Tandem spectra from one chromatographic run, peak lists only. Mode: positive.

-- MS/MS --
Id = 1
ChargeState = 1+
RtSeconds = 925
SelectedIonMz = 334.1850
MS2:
317.208;100.0
316.241;72.1
171.077;37.0
101.002;33.2
169.072;32.6
115.138;29.1
97.075;27.8
149.070;23.4
113.109;23.1
215.181;18.4

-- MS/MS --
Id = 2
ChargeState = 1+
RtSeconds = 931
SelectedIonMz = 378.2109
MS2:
360.368;100.0
361.204;75.8
99.099;49.5
115.128;41.4
123.159;33.9
248.218;31.0
141.076;29.5
318.185;28.5
113.140;26.2
157.129;24.6

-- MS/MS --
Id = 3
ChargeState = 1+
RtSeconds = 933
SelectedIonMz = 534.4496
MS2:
517.361;100.0
516.508;56.4
525.445;39.0
499.363;30.7
515.820;19.0
474.418;14.1
476.456;14.0
404.369;12.5
361.297;11.6
457.200;11.4

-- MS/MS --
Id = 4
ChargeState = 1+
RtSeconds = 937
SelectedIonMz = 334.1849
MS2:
317.211;100.0
316.216;73.5
274.326;29.9
101.035;26.6
115.034;24.7
167.059;24.2
113.131;23.6
169.127;23.3
109.068;20.5
157.126;19.6

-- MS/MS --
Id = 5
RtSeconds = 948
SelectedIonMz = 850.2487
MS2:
355.069;100.0
359.026;23.1
299.061;18.6
281.049;16.5
285.008;14.9
429.085;14.3
341.013;11.3
223.062;9.5
371.101;9.1
497.316;8.9

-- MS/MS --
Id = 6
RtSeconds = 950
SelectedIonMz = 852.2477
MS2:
817.115;100.0
355.156;26.0
357.071;19.1
356.092;15.8
371.057;10.3
447.159;9.5
503.179;8.4
815.654;7.8
579.157;6.9
429.100;6.8

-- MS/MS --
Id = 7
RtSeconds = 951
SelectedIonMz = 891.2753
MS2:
761.397;100.0
873.007;81.7
731.580;80.1
703.461;74.1
833.747;74.0
830.706;73.5
873.714;56.1
831.646;54.6
575.474;49.4
440.410;47.5

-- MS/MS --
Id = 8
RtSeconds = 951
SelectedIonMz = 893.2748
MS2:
875.810;100.0
849.129;72.3
835.238;70.6
661.443;65.5
875.130;63.0
619.467;60.4
863.656;57.3
721.362;47.5
805.652;46.6
397.820;43.9

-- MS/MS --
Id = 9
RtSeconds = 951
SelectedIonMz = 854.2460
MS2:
819.208;100.0
357.125;26.7
355.062;16.1
818.098;13.8
356.141;11.8
358.072;11.8
447.174;9.5
505.219;8.5
448.097;7.5
431.236;6.8

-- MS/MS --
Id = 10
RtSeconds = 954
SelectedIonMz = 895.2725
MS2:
877.708;100.0
837.461;59.8
876.582;51.7
549.376;38.2
860.623;36.7
878.645;33.7
665.457;33.7
421.308;31.9
765.587;31.3
439.459;30.6

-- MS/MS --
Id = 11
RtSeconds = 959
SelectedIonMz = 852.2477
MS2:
817.317;100.0
355.130;28.1
357.183;19.4
816.228;17.5
505.165;13.2
371.226;11.2
445.203;9.4
447.281;8.5
373.238;7.9
356.162;7.4

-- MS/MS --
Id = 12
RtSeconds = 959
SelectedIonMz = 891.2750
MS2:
830.853;100.0
761.559;77.8
873.640;67.2
872.809;63.2
833.123;51.5
591.416;51.3
831.708;50.1
855.705;42.8
705.569;36.1
837.774;35.9

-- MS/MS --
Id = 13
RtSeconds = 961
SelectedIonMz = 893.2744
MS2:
875.812;100.0
763.650;74.5
833.613;45.0
517.483;34.5
876.945;33.9
707.522;33.1
721.957;31.7
832.773;29.9
675.542;29.5
534.485;27.5

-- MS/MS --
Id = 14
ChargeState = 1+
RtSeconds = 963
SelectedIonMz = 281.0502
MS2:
263.210;100.0
245.221;24.4
235.235;21.9
221.221;13.6
193.176;12.4
223.116;11.7
123.095;9.3
262.295;6.5
239.177;5.6
207.151;4.6

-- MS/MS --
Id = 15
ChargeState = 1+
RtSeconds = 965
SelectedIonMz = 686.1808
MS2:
355.069;100.0
223.063;47.8
299.061;35.9
281.051;34.7
285.009;20.0
429.088;15.3
225.043;14.5
359.028;11.5
341.017;11.1
266.999;5.8

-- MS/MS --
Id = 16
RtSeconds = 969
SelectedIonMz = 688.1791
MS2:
357.067;100.0
355.069;90.7
223.063;59.2
356.070;47.9
281.050;35.0
299.060;30.9
431.086;27.3
225.058;21.5
283.048;21.4
301.058;19.4

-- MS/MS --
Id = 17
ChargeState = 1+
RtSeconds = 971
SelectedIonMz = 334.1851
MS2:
317.225;100.0
316.306;78.2
149.116;36.9
113.107;29.3
99.123;24.7
109.046;22.5
215.144;22.2
299.235;21.2
171.201;19.8
169.149;19.6

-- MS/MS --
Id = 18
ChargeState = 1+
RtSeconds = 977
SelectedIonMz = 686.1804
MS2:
355.069;100.0
223.063;61.7
281.050;47.7
299.061;46.5
285.009;18.7
429.087;18.1
225.042;17.6
341.017;11.5
359.027;10.5
297.081;6.1

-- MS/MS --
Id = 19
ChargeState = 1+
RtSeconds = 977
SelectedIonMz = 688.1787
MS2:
357.067;100.0
223.063;92.0
355.069;91.5
299.061;57.8
356.070;54.2
281.050;48.4
283.047;37.4
301.058;35.0
225.048;33.1
224.063;24.3

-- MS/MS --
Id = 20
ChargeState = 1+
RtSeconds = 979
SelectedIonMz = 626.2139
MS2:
355.069;100.0
223.063;36.5
285.009;24.1
299.061;23.3
281.050;23.0
359.028;17.5
341.017;16.9
225.042;8.4
266.999;7.3
429.087;6.6

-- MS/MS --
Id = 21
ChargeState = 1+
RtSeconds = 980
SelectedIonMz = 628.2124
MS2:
357.067;100.0
355.069;53.0
223.063;36.7
356.069;36.4
285.009;26.7
281.050;22.5
301.058;19.3
361.026;19.3
299.060;18.3
287.005;17.5

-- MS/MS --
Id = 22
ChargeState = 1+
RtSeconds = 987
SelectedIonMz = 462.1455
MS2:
360.028;100.0
342.017;88.7
430.090;35.1
359.028;34.8
341.015;29.8
149.045;26.4
150.044;6.4
225.042;5.9
325.983;5.2
226.042;4.9

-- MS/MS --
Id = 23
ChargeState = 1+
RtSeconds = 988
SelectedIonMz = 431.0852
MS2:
343.051;100.0
342.127;51.2
341.111;24.5
361.027;22.1
360.075;11.2
311.347;6.1
359.021;5.1
343.715;2.8

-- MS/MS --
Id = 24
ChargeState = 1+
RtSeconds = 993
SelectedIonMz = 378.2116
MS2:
360.286;100.0
361.222;65.0
99.136;52.5
248.029;40.2
115.127;37.5
359.434;32.1
123.138;27.1
141.085;26.8
112.974;25.7
101.075;25.4

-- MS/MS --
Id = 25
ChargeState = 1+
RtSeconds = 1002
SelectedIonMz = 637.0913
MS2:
460.950;100.0
149.045;84.9
221.084;37.9
167.055;15.9
344.976;15.4
415.036;15.4
299.061;15.0
239.094;15.0
475.002;14.9
281.050;14.1

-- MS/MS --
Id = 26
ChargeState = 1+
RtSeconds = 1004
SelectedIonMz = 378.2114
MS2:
360.274;100.0
361.198;76.3
99.135;45.1
115.095;37.5
97.062;36.9
112.978;34.6
248.116;33.6
157.082;29.1
318.163;27.7
359.316;26.7

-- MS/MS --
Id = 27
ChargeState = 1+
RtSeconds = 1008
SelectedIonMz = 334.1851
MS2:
316.267;100.0
317.183;87.7
169.064;35.6
215.142;34.5
101.072;34.1
149.096;33.8
99.090;33.1
113.083;23.6
167.118;23.6
171.143;23.0

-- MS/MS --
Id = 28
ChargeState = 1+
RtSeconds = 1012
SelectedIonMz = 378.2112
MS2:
360.341;100.0
361.240;65.5
99.062;40.3
157.128;35.8
97.089;35.4
123.121;34.0
359.433;31.2
101.107;23.8
248.216;21.3
343.209;20.7

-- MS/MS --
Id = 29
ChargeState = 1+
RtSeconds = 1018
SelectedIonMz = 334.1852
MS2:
317.187;100.0
316.122;73.1
171.154;38.1
274.160;24.5
169.185;23.5
299.141;19.3
99.096;17.7
215.086;16.4
111.070;14.7
115.082;14.7

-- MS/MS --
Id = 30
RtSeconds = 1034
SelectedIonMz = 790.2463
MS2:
355.069;100.0
237.079;53.5
359.027;27.9
341.017;27.2
429.088;26.1
281.050;24.5
299.061;21.4
371.100;14.7
285.009;11.5
415.035;11.2

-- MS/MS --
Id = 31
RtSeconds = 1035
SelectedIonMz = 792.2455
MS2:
743.224;100.0
505.130;61.9
757.181;34.2
742.602;29.4
503.152;24.3
504.132;22.3
431.128;22.2
430.095;13.0
373.050;12.8
429.188;12.0

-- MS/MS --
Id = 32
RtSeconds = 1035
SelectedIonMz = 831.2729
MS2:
813.619;100.0
771.666;52.0
701.526;47.4
441.333;30.0
770.830;28.8
742.875;27.9
743.608;26.8
772.842;26.2
814.730;22.4
757.568;21.9

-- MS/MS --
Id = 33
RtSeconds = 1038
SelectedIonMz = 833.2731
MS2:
815.611;100.0
703.428;97.8
355.176;62.2
775.198;58.0
773.461;49.4
356.121;46.8
816.645;37.3
719.435;36.3
745.072;34.1
645.558;31.9

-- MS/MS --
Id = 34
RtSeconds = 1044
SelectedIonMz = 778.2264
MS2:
445.167;100.0
371.083;78.4
355.112;42.2
429.105;40.1
519.129;23.8
223.056;16.9
760.624;16.2
341.047;16.0
281.091;11.2
759.668;10.1

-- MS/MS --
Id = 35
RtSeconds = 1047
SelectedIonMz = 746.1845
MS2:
355.069;100.0
223.063;29.3
299.061;23.7
281.050;23.0
285.009;14.9
359.028;12.2
429.088;11.7
225.042;9.8
341.018;8.3
297.082;6.9

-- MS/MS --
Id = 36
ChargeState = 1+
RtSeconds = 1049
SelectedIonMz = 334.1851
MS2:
317.183;100.0
316.348;55.4
171.077;29.1
169.026;27.7
113.052;23.3
157.178;19.3
299.242;18.7
99.077;17.7
215.190;16.2
101.117;15.0

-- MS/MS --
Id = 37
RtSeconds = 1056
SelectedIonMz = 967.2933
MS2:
949.837;100.0
931.223;52.7
607.403;42.2
697.195;36.8
907.656;34.7
407.196;33.3
452.288;32.1
678.554;31.8
637.486;26.4
740.625;26.1

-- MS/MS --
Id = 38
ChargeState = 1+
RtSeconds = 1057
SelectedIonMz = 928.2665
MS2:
357.067;100.0
355.069;78.1
356.071;69.0
341.017;35.8
149.044;35.1
358.067;32.6
287.005;32.0
285.011;26.6
361.023;23.6
359.032;22.3

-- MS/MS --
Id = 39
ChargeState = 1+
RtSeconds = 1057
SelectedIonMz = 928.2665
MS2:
893.169;100.0
431.133;31.8
430.098;18.6
433.048;16.1
357.132;15.2
432.107;14.7
355.088;12.8
429.145;11.7
356.056;11.1
891.691;9.0

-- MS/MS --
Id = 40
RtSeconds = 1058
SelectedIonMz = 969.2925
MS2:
957.967;100.0
952.290;79.2
537.476;60.1
883.910;52.3
869.781;50.1
839.774;49.6
794.734;46.1
293.189;45.4
934.328;44.2
908.741;44.1

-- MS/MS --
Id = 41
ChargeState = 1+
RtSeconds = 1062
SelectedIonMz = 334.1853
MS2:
317.188;100.0
316.369;80.5
171.172;28.7
299.261;24.3
274.227;22.3
157.197;20.8
101.138;20.2
115.057;19.3
169.138;18.8
257.275;15.5

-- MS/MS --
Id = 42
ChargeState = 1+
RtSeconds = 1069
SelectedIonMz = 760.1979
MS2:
355.069;100.0
223.063;44.9
299.061;38.9
281.050;38.3
285.009;24.9
359.028;20.9
341.017;19.4
184.073;16.7
225.043;14.9
429.088;13.3

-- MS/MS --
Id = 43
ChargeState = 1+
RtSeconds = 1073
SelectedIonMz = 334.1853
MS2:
317.268;100.0
316.362;89.5
97.136;29.8
274.270;28.4
157.142;23.9
215.192;23.6
167.064;23.0
149.052;20.9
171.174;20.9
169.147;20.7

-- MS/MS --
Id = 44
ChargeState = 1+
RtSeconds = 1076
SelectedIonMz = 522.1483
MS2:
281.050;100.0
299.061;99.1
149.045;56.9
415.036;50.5
344.976;20.3
221.084;15.0
341.017;13.1
359.028;12.8
326.965;10.2
167.055;9.6

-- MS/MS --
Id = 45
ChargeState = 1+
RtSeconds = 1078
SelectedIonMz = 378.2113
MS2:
360.361;100.0
361.308;87.3
157.030;46.2
248.217;42.5
99.132;39.8
318.176;37.4
359.402;36.5
113.074;31.9
141.170;21.8
101.128;20.0

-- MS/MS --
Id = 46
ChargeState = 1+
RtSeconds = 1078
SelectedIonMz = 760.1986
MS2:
355.069;100.0
223.063;45.8
281.051;36.9
299.061;36.4
285.009;24.0
359.028;20.1
184.073;18.9
341.017;16.5
225.043;15.9
429.088;11.2

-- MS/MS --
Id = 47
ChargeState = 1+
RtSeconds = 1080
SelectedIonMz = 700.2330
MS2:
355.069;100.0
285.009;30.0
281.050;22.9
299.061;21.1
223.063;15.8
266.998;9.2
225.042;7.4
149.045;7.2
371.099;4.0
341.019;3.7

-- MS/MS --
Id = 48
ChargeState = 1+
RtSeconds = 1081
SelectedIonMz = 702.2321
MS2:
357.067;100.0
355.069;93.8
356.070;45.4
285.009;39.2
299.061;29.2
281.050;26.9
223.062;19.5
287.006;19.3
283.047;15.5
286.007;14.9

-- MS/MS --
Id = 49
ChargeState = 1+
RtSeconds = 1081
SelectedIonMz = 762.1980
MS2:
355.069;100.0
357.067;85.3
223.063;63.9
356.070;51.8
281.050;49.0
299.061;42.4
285.009;33.8
225.045;24.0
301.058;21.1
283.047;20.1

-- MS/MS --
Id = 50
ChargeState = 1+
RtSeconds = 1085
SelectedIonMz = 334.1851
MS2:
316.265;100.0
317.215;80.7
113.131;25.5
97.123;24.9
157.130;23.7
171.137;22.8
99.074;22.2
169.107;21.5
215.228;20.7
149.121;15.9

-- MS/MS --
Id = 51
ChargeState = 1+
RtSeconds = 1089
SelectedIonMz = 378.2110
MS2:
360.293;100.0
361.239;79.3
99.095;48.0
157.162;44.2
96.999;40.5
123.150;33.6
318.243;31.8
115.154;31.0
359.405;30.7
248.232;29.1

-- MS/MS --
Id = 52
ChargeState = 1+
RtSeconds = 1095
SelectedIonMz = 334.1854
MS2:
316.279;100.0
317.263;94.8
97.133;45.5
171.168;44.2
99.120;35.2
101.073;31.1
115.130;30.9
274.157;30.3
149.154;25.2
215.270;24.4

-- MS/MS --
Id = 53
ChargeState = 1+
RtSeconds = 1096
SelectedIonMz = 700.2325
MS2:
355.069;100.0
281.050;24.8
299.061;23.8
285.009;23.6
359.028;22.5
341.017;21.2
223.063;19.8
429.087;8.9
149.044;7.2
225.042;7.2

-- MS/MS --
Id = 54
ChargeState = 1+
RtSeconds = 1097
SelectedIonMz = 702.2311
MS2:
357.067;100.0
355.069;92.8
356.070;56.3
299.060;32.4
285.009;30.7
281.050;30.5
223.063;30.3
361.025;23.3
359.028;23.1
343.015;21.3

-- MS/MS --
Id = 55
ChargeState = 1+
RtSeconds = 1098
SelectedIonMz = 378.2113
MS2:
361.279;100.0
360.319;87.3
99.082;57.2
248.129;33.9
157.185;33.4
318.219;32.1
111.106;28.3
100.991;25.2
123.077;25.0
141.122;24.2

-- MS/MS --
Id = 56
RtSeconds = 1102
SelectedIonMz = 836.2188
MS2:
729.221;100.0
801.322;64.5
817.978;37.1
776.664;36.0
818.719;33.8
713.191;30.9
706.586;23.0
775.540;21.1
705.647;16.9
777.708;15.3

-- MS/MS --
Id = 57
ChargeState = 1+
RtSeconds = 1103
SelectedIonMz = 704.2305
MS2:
184.054;100.0
686.614;58.7
373.062;49.8
447.148;41.8
449.081;34.0
685.643;30.8
375.081;25.7
448.107;24.5
357.159;21.3
374.102;21.0

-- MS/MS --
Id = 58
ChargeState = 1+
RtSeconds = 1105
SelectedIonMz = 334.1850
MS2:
317.284;100.0
316.160;89.2
97.131;35.1
101.125;31.8
171.050;25.2
99.118;24.1
169.191;23.5
113.028;23.0
109.113;22.9
149.140;21.7

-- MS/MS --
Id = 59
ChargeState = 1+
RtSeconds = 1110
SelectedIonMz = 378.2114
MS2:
360.333;100.0
361.247;71.6
115.084;35.7
99.043;35.3
359.445;34.9
157.077;32.4
318.134;31.8
141.094;28.8
113.036;27.5
248.199;23.5

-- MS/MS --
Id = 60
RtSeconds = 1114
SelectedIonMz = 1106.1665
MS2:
1071.164;100.0
999.180;77.1
1055.183;64.6
967.166;27.1
983.165;22.2
998.275;10.3
1069.423;6.3
966.217;5.6
1088.525;5.6
1041.283;4.9

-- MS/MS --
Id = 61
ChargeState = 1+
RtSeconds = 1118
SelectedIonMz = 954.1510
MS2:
906.213;100.0
832.184;44.8
920.294;40.9
922.165;27.5
938.238;24.6
848.174;15.0
818.157;13.4
905.365;11.8
937.522;8.4
850.154;7.3

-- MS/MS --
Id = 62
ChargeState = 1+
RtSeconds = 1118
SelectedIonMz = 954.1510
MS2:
728.921;100.0
149.045;82.1
594.936;50.2
654.902;49.9
534.969;45.8
742.974;37.2
460.950;34.5
668.955;31.1
221.084;29.7
400.985;28.0

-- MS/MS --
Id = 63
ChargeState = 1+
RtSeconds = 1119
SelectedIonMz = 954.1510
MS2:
905.148;100.0
919.176;62.3
831.123;37.5
937.203;20.7
921.150;20.7
817.073;13.1
847.120;12.5
936.541;7.7
849.185;5.7
743.078;2.7

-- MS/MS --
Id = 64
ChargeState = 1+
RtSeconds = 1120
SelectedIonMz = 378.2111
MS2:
360.330;100.0
361.263;69.5
99.010;38.7
115.091;31.2
318.170;28.6
248.216;26.2
157.126;25.7
123.167;20.6
343.238;17.8
359.370;15.8

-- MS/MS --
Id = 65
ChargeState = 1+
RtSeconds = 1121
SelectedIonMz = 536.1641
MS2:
281.051;100.0
299.061;95.5
415.036;59.5
149.045;59.0
344.976;22.7
359.028;15.5
221.084;15.0
341.018;15.0
223.063;12.7
167.055;11.1

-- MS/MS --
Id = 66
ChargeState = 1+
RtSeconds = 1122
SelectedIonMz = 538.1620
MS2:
417.034;100.0
149.045;97.2
283.048;94.0
301.058;91.5
281.050;87.4
299.061;79.2
300.062;44.6
282.051;43.5
346.973;28.0
151.041;22.9

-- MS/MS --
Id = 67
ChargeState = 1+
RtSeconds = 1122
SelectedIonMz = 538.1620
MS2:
521.142;100.0
505.125;41.6
520.146;14.9
283.079;11.0
281.071;8.8
504.105;6.5
282.071;4.8
301.064;3.6
299.026;3.2
521.786;2.5

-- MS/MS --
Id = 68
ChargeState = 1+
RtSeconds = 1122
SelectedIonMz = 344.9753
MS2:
327.319;100.0
255.182;20.4
328.127;13.5
326.276;11.9
287.300;9.2
257.237;9.1
301.106;9.0
299.127;8.7
329.072;8.1
155.084;8.0

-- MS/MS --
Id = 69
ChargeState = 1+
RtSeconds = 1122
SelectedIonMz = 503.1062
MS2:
149.045;100.0
281.051;77.8
299.061;75.2
415.036;53.1
344.976;46.0
221.084;24.0
326.965;21.9
341.017;19.8
359.028;19.7
167.055;18.1

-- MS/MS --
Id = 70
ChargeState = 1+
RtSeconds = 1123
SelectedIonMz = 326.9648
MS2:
326.965;100.0
311.938;1.3

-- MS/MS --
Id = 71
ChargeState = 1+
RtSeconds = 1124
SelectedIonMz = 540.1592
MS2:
301.058;100.0
283.047;99.7
419.031;85.4
149.045;65.9
151.041;53.4
303.056;42.3
285.045;39.9
302.058;34.3
417.033;29.5
281.050;29.3

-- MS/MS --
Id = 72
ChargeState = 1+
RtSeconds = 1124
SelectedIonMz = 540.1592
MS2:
523.219;100.0
507.177;39.3
522.432;11.1
283.068;8.9
506.338;5.5
284.075;4.3
285.101;4.3
301.078;3.1
281.070;2.6
282.102;2.4

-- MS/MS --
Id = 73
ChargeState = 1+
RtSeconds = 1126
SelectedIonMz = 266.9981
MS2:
249.118;100.0
169.144;43.7
248.232;24.9
221.067;16.2
123.101;14.3
209.162;13.7
203.137;8.5
121.052;7.9
239.297;7.9
231.206;6.5

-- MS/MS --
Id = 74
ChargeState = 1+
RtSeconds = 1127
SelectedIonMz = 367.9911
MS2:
349.319;100.0
350.320;71.2
307.241;41.0
351.423;33.7
309.282;32.8
322.307;27.7
253.183;23.3
233.223;17.7
137.145;17.4
254.315;16.0

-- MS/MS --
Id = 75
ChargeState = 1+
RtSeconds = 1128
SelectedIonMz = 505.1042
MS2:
149.045;100.0
417.034;48.8
283.048;41.2
301.058;38.5
346.973;37.8
299.061;37.8
281.050;33.7
151.041;25.4
282.051;19.8
300.062;17.4

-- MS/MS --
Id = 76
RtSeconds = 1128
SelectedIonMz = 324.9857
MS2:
324.986;100.0
309.961;0.9

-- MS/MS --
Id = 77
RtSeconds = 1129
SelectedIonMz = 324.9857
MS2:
307.305;100.0
265.136;24.5
289.159;23.3
279.265;22.3
306.235;19.9
267.178;14.5
223.224;14.2
237.098;12.5
209.068;8.7
261.156;7.9

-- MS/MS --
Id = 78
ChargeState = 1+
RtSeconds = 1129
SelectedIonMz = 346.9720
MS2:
329.241;100.0
330.099;58.2
319.294;25.1
287.240;22.3
167.102;21.2
177.037;18.1
136.866;14.4
311.376;13.3
209.014;13.1
123.035;12.7

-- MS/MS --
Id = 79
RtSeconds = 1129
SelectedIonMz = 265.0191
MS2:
247.271;100.0
133.173;38.0
219.223;27.7
205.111;19.8
229.146;16.1
237.302;9.1
207.214;9.0
223.212;8.7
149.183;8.4
221.172;8.1

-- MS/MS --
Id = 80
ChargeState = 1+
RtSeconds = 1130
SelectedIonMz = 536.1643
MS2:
281.050;100.0
299.061;97.1
415.036;60.2
149.045;58.5
344.976;21.7
359.028;15.8
221.084;15.1
341.017;15.1
223.063;12.1
167.055;10.8

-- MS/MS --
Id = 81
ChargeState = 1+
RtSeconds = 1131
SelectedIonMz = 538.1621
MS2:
417.034;100.0
283.048;97.5
301.058;95.2
149.045;89.1
299.061;87.8
281.050;84.1
300.061;40.3
282.051;34.2
346.973;28.4
151.041;25.6

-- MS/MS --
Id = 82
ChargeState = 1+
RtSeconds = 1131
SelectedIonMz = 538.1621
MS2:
521.148;100.0
505.111;39.2
283.048;10.4
281.072;7.3
520.166;5.9
282.025;3.7
301.085;3.2
299.027;2.9
504.272;2.8
521.750;2.5

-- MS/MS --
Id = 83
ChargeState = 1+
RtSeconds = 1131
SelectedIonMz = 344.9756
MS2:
303.290;100.0
213.045;96.6
326.926;78.4
273.108;66.1
304.121;58.9
308.190;51.0
299.099;50.1
300.296;45.5
217.225;42.8
227.123;37.6

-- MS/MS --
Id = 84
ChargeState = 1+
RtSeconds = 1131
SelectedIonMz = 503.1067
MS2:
149.045;100.0
299.061;71.3
281.051;70.9
415.036;46.6
344.976;43.6
221.084;23.4
326.965;19.6
341.018;18.0
359.028;17.4
167.055;17.0

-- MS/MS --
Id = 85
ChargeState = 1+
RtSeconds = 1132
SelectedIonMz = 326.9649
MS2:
251.017;100.0
309.206;61.8
267.234;24.3
281.326;21.9
253.161;20.3
133.129;18.6
177.105;18.2
239.108;14.8
285.250;14.6
271.278;12.4

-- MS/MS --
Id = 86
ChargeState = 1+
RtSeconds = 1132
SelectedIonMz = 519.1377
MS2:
299.061;100.0
281.050;91.1
149.044;75.4
344.976;32.9
415.037;23.8
341.016;16.4
359.030;16.2
280.263;14.5
167.055;10.0
326.967;8.5

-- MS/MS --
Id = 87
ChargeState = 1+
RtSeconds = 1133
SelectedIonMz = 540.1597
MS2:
301.058;100.0
283.048;97.4
419.032;75.2
149.045;65.5
151.041;44.8
303.056;41.3
285.044;37.9
302.058;30.7
284.048;29.1
300.062;27.3

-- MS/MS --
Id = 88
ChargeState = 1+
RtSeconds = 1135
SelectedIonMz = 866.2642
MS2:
817.308;100.0
355.100;42.3
357.084;30.9
831.500;23.8
356.128;22.1
505.245;18.2
816.224;16.9
579.248;10.8
431.218;10.7
503.167;9.9

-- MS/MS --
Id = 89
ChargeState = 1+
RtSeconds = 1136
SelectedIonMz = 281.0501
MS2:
263.217;100.0
235.152;28.0
245.296;24.0
221.095;18.4
193.040;12.1
223.177;10.8
123.076;10.2
262.144;6.1
169.211;5.6
239.239;5.6

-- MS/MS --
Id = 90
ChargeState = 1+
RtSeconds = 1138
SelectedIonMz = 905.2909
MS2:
817.161;100.0
887.847;87.1
886.914;64.7
844.966;48.0
775.577;35.7
845.758;33.0
869.745;27.2
683.075;26.6
608.962;25.7
731.596;23.5

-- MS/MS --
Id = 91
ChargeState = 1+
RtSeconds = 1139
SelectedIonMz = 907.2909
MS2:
889.858;100.0
819.228;92.0
777.600;46.7
847.732;44.5
888.883;42.2
744.941;35.8
611.314;32.8
875.580;31.2
430.182;31.0
776.607;30.9

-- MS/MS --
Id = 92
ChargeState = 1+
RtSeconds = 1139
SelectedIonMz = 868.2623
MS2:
819.424;100.0
357.072;40.9
818.612;31.2
833.510;23.5
355.211;21.2
356.131;19.9
358.275;19.9
581.345;12.8
505.220;10.3
359.128;9.8

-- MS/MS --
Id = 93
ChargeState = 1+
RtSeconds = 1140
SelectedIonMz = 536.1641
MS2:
281.050;100.0
299.061;97.6
149.045;64.2
415.036;59.8
344.976;23.5
341.017;14.0
221.084;13.5
359.028;13.4
223.063;11.7
326.965;11.6

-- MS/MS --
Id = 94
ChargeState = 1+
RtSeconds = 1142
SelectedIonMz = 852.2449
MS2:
309.278;100.0
355.069;53.8
283.261;52.3
670.691;34.0
465.671;32.3
626.922;31.1
481.489;30.2
677.669;30.0
662.336;29.2
337.902;29.1

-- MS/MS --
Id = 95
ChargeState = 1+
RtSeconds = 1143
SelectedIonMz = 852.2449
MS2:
445.089;100.0
371.096;92.9
355.045;60.5
429.093;50.0
341.081;30.8
281.019;30.5
519.221;30.2
297.120;16.9
503.088;13.1
299.046;12.8

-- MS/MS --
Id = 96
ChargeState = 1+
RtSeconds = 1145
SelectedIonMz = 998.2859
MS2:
964.282;100.0
504.129;41.6
429.114;40.0
355.154;36.6
503.126;29.0
963.258;28.9
430.172;28.5
356.098;23.0
371.145;17.5
281.025;17.0

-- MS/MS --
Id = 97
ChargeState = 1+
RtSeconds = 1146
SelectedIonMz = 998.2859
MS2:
963.263;100.0
429.120;72.4
503.117;70.9
355.109;46.2
371.149;23.4
445.170;23.3
281.099;20.8
341.034;10.5
962.058;9.5
961.116;7.5

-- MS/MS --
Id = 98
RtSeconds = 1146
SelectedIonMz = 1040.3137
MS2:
1022.540;100.0
277.290;31.3
1009.551;28.2
1018.470;25.0
955.366;21.1
663.515;17.9
629.410;17.5
863.927;17.2
688.008;16.7
783.259;15.9

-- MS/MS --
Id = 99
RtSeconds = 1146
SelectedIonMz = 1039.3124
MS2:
1021.239;100.0
979.045;70.8
951.061;68.2
823.499;58.7
909.507;51.0
981.689;49.5
1003.003;40.5
709.645;37.8
993.763;37.8
707.520;36.8

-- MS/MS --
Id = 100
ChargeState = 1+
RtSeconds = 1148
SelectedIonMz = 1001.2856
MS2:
966.359;100.0
965.625;28.1
431.114;26.9
505.134;26.8
504.183;26.0
430.160;25.2
503.215;23.4
355.118;22.8
357.104;20.6
429.191;19.9

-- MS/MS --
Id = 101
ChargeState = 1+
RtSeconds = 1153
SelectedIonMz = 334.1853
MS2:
317.224;100.0
316.239;84.5
97.129;23.5
171.128;19.5
215.091;19.0
169.153;18.9
113.136;18.9
274.243;16.5
111.142;15.0
299.249;14.7

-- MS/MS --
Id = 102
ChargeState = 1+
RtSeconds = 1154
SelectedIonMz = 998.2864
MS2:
963.165;100.0
503.090;77.5
429.060;71.5
355.079;52.6
371.114;32.5
281.029;27.0
445.105;24.2
341.112;14.6
299.102;8.8
961.388;8.5

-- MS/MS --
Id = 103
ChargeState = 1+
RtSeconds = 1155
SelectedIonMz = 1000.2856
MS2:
965.469;100.0
505.249;54.2
431.220;53.7
964.803;45.0
429.185;36.9
504.286;33.5
355.142;28.5
357.141;22.5
982.049;18.4
430.287;17.7

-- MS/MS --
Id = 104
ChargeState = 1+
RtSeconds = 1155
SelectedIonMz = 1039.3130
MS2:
1021.880;100.0
817.234;59.4
981.838;39.9
743.015;35.5
596.535;33.9
749.531;33.1
951.109;32.4
377.367;30.2
927.800;29.9
837.322;29.5

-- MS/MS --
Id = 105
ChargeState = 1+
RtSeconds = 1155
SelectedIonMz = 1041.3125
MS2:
982.006;100.0
1004.655;79.8
855.950;76.8
951.292;69.9
1005.845;65.7
956.254;58.6
521.186;54.4
927.700;54.2
742.490;52.2
769.533;50.2

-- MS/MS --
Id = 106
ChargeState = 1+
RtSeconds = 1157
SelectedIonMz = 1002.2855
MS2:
967.572;100.0
505.296;86.3
966.755;66.4
431.126;60.6
984.339;58.1
985.007;52.8
506.234;44.6
357.154;39.0
985.988;36.1
356.154;34.3

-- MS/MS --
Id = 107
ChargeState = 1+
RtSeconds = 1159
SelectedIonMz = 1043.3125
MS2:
1024.912;100.0
982.924;71.3
997.782;46.9
1025.894;43.0
985.403;40.8
941.823;40.3
892.857;36.5
983.959;35.6
743.427;30.9
1007.132;29.0

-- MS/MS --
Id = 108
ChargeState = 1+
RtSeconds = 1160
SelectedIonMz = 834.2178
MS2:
355.069;100.0
281.050;31.0
299.061;29.8
223.063;29.5
285.009;26.6
341.017;23.1
359.027;21.8
225.042;11.0
429.088;9.7
266.998;7.9

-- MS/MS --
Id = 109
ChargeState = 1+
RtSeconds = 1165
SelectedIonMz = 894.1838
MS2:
859.328;100.0
877.213;52.2
845.256;35.2
858.705;19.4
861.158;16.8
757.220;11.0
844.655;3.7
683.227;2.8
771.295;2.6
875.709;2.5

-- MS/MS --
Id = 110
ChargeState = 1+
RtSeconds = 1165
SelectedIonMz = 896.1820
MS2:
670.952;100.0
149.045;90.1
596.934;49.2
221.084;29.0
536.966;26.5
669.952;24.6
668.956;20.6
595.935;19.5
462.951;16.0
594.934;16.0

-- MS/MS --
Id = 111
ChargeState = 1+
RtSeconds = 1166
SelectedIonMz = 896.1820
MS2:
861.175;100.0
879.290;39.2
847.146;34.2
863.117;14.4
878.550;8.5
759.162;7.0

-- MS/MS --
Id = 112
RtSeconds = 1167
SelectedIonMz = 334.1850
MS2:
317.204;100.0
316.205;97.5
149.049;34.5
299.037;28.4
171.147;28.4
113.052;27.4
169.181;24.8
97.133;24.4
215.251;22.1
274.237;22.1

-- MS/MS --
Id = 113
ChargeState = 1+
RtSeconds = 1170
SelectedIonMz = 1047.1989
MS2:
996.242;100.0
1012.153;37.8
995.628;26.5
908.126;9.1
1011.059;7.1
307.378;3.8
1013.942;2.5
994.631;2.4
1029.957;2.3
857.196;2.3

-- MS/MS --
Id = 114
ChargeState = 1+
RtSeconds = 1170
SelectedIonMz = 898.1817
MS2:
863.192;100.0
881.109;69.7
849.156;35.1
865.074;18.4
862.288;13.1
761.220;7.7
791.301;4.8
848.347;4.4
790.624;3.8
775.296;3.7

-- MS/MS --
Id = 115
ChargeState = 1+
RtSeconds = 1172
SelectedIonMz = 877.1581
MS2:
859.537;100.0
771.161;96.5
787.274;58.5
789.038;45.3
858.593;35.1
757.182;28.1
845.139;27.3
603.665;24.4
860.321;24.1
747.557;20.2

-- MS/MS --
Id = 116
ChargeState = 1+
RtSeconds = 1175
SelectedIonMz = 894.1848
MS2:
877.087;100.0
787.153;47.7
771.124;24.1
859.237;23.3
845.150;12.2
875.574;5.7
861.305;5.2
877.837;4.9
757.207;2.5

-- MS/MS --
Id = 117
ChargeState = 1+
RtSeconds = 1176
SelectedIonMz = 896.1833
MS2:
879.153;100.0
789.218;35.3
773.212;24.9
861.221;20.7
847.211;16.0
877.842;12.3
788.499;8.1
863.275;4.8
759.139;4.0
787.406;3.1

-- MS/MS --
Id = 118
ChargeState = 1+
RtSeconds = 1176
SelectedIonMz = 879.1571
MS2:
861.135;100.0
773.162;95.8
789.201;71.4
861.894;47.4
847.205;21.6
771.245;21.3
791.098;20.3
749.497;15.8
772.469;14.0
787.519;12.6

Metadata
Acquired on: LTQ Velos ETD
Method: LC-MS/MS lipidomics positive mode
Run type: blank
Project: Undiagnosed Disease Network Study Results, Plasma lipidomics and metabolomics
